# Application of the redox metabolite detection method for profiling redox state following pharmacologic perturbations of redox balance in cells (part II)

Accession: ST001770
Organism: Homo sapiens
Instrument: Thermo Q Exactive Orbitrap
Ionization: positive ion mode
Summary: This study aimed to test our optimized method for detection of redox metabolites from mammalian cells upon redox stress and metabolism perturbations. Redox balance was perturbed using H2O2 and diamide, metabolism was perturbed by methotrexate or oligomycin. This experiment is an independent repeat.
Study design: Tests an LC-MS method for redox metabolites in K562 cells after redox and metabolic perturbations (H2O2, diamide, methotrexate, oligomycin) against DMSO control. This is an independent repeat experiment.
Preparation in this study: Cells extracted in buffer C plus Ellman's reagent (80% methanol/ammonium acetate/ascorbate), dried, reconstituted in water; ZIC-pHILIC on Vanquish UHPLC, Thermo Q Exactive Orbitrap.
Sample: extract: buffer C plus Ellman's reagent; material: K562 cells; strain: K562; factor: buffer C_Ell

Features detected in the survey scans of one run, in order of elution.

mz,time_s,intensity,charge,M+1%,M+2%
222.097,478,7.0e4,-,-,-
444.331,478,6.7e4,-,-,-
246.108,478,6.7e4,-,-,-
231.058,478,6.2e4,-,-,-
150.058,478,6.1e4,-,-,-
227.175,478,5.7e4,-,-,-
142.086,478,5.5e4,-,-,-
244.128,480,9.6e5,1,12,-
149.026,480,6.1e5,-,-,-
314.084,480,5.4e5,1,16,-
274.091,480,4.2e5,-,-,-
204.009,480,1.6e5,-,-,-
181.008,480,9.9e4,-,-,-
471.292,480,9.9e4,-,-,-
172.169,480,7.6e4,-,-,-
384.179,480,5.9e4,-,-,-
236.149,482,2.9e5,2,24,-
288.166,482,1.5e5,-,-,-
172.067,482,1.2e5,-,-,-
210.017,482,1.1e5,-,-,-
440.205,482,8.8e4,-,-,-
355.233,482,7.8e4,-,-,-
620.434,482,6.2e4,-,-,-
337.160,482,6.0e4,-,-,-
333.030,482,5.9e4,-,-,-
265.179,482,5.6e4,-,-,-
378.021,482,5.3e4,-,-,-
261.242,482,5.2e4,-,-,-
170.128,482,5.1e4,-,-,-
224.112,484,2.1e5,-,-,-
243.108,484,1.1e5,-,-,-
212.105,484,9.0e4,-,-,-
203.183,484,8.8e4,-,-,-
198.128,484,7.2e4,-,-,-
295.113,484,6.3e4,-,-,-
399.249,484,6.2e4,-,-,-
317.145,484,5.8e4,-,-,-
247.128,487,5.4e5,-,-,-
209.003,487,2.8e5,-,-,-
377.030,487,1.3e5,-,-,-
226.082,487,1.2e5,-,-,-
225.048,487,1.0e5,-,-,-
207.086,489,2.5e5,-,-,-
231.145,489,1.8e5,-,-,-
242.123,489,1.3e5,-,-,-
270.154,489,1.2e5,-,-,-
100.075,489,9.5e4,-,-,-
419.224,489,7.8e4,-,-,-
185.055,489,6.2e4,-,-,-
361.207,491,4.5e5,-,-,-
279.118,491,3.0e5,-,-,-
530.997,491,3.0e5,-,-,-
117.066,491,1.8e5,-,-,-
276.143,491,1.8e5,-,-,-
291.021,491,1.2e5,-,-,-
213.015,491,1.1e5,-,-,-
358.233,491,1.0e5,-,-,-
221.113,491,1.0e5,-,-,-
150.076,491,8.8e4,-,-,-
283.139,491,8.0e4,-,-,-
330.008,491,7.9e4,-,-,-
159.149,491,6.9e4,-,-,-
360.361,491,6.2e4,-,-,-
82.014,491,5.2e4,-,-,-
111.008,491,4.8e4,-,-,-
269.039,493,1.0e6,1,8,-
204.086,493,4.8e5,-,-,-
227.102,493,3.4e5,-,-,-
398.008,493,2.6e5,-,-,-
245.112,493,2.1e5,-,-,-
406.131,493,1.7e5,-,-,-
666.130,493,1.3e5,-,-,-
375.223,493,1.2e5,-,-,-
762.590,493,1.1e5,-,-,-
186.076,493,1.1e5,-,-,-
444.244,493,8.9e4,-,-,-
309.041,493,8.3e4,-,-,-
178.122,493,7.6e4,-,-,-
116.107,493,7.2e4,-,-,-
160.060,493,7.2e4,-,-,-
703.572,493,7.1e4,-,-,-
374.062,493,6.8e4,-,-,-
220.133,493,5.5e4,-,-,-
259.092,495,6.9e5,-,-,-
395.132,495,2.1e5,-,-,-
260.123,495,1.8e5,-,-,-
428.122,495,1.1e5,-,-,-
466.175,495,9.0e4,-,-,-
878.481,495,8.9e4,-,-,-
98.984,495,8.9e4,-,-,-
207.097,495,7.0e4,-,-,-
127.050,495,5.9e4,-,-,-
318.985,497,5.8e5,-,-,-
90.055,497,5.7e5,-,-,-
318.989,497,5.4e5,-,-,-
262.128,497,4.5e5,-,-,-
211.946,497,3.4e5,-,-,-
254.069,497,1.7e5,-,-,-
70.776,497,1.6e5,-,-,-
256.092,497,1.5e5,-,-,-
